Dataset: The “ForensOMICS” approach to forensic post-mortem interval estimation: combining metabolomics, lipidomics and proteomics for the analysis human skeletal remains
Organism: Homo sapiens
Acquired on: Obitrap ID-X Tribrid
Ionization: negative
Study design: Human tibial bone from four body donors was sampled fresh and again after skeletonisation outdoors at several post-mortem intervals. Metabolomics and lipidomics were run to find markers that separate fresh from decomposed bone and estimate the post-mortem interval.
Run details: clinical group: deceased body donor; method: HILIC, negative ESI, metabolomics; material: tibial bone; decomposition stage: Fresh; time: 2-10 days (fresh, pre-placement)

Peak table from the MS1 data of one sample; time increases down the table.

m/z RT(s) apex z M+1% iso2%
841.473 199 3.2e4 - - -
801.480 200 1.4e5 1 66 28
825.479 200 4.3e4 1 62 -
795.594 200 1.5e5 1 57 -
808.599 201 8.6e4 - - -
509.350 201 8.6e4 - - -
593.476 201 7.1e4 - - -
438.287 201 6.4e4 - - -
561.300 201 6.1e4 - - -
384.873 201 5.9e4 - - -
963.673 201 5.5e4 - - -
676.390 201 4.8e4 - - -
854.562 201 4.4e4 - - -
512.176 201 4.2e4 - - -
782.580 201 3.7e4 - - -
719.480 201 1.2e5 - - -
850.609 201 1.1e5 - - -
720.487 201 1.0e5 1 69 32
779.564 201 7.5e4 - - -
431.191 201 7.3e4 - - -
693.465 201 6.4e4 - - -
526.865 201 5.9e4 - - -
1022.715 201 5.5e4 - - -
989.688 201 5.0e4 - - -
753.156 201 4.8e4 - - -
1012.689 201 4.5e4 - - -
559.303 201 4.4e4 - - -
895.610 201 4.2e4 - - -
743.487 201 4.2e4 - - -
708.471 201 3.9e4 - - -
695.470 201 3.7e4 - - -
608.319 201 3.6e4 - - -
724.501 201 3.5e4 - - -
930.613 201 3.3e4 - - -
914.618 201 3.3e4 - - -
808.562 201 3.3e4 - - -
569.334 202 1.5e5 1 44 16
520.908 202 1.3e5 - - -
699.460 202 1.2e5 - - -
805.580 202 1.2e5 1 51 -
772.483 202 1.1e5 1 49 -
755.490 202 1.1e5 1 64 20
746.503 202 1.1e5 1 38 -
726.479 202 1.1e5 - - -
390.890 202 8.9e4 - - -
411.268 202 7.6e4 - - -
458.877 202 6.9e4 - - -
1027.680 202 6.9e4 1 44 53
657.453 202 5.6e4 1 67 -
684.423 202 5.4e4 - - -
995.697 202 5.4e4 1 59 -
673.442 202 5.4e4 - - -
855.577 202 5.4e4 - - -
452.860 202 5.0e4 - - -
768.489 202 4.4e4 - - -
866.603 202 4.2e4 - - -
872.571 202 4.2e4 - - -
674.446 202 4.0e4 - - -
741.472 202 4.0e4 - - -
771.481 202 3.9e4 - - -
607.324 202 3.8e4 - - -
1017.681 202 3.8e4 - - -
660.521 202 3.7e4 - - -
903.581 202 3.7e4 - - -
1052.688 202 3.6e4 - - -
650.455 202 3.6e4 - - -
413.220 202 3.6e4 - - -
718.472 203 1.5e5 - - -
807.596 203 1.5e5 - - -
763.643 203 1.3e5 1 75 -
691.534 203 1.1e5 1 49 -
831.596 203 1.1e5 - - -
725.479 203 1.1e5 - - -
447.346 203 1.0e5 1 28 -
691.451 203 9.5e4 1 44 -
451.175 203 8.8e4 - - -
397.087 203 8.7e4 - - -
700.462 203 8.6e4 - - -
881.593 203 7.6e4 1 52 -
707.507 203 7.1e4 1 43 -
527.287 203 6.9e4 1 51 -
617.182 203 6.4e4 - - -
685.169 203 6.1e4 - - -
1037.707 203 6.1e4 1 98 -
494.150 203 6.0e4 - - -
735.502 203 5.9e4 1 49 -
606.322 203 5.6e4 - - -
618.351 203 5.3e4 - - -
650.366 203 5.2e4 - - -
912.604 203 5.2e4 1 80 -
715.453 203 4.8e4 - - -
732.438 203 4.6e4 - - -
751.496 203 4.4e4 - - -
377.243 203 4.4e4 - - -
572.341 203 4.2e4 - - -
583.213 203 4.1e4 - - -
589.515 203 4.0e4 - - -
855.447 203 4.0e4 - - -
644.381 203 4.0e4 - - -
740.601 203 3.9e4 - - -
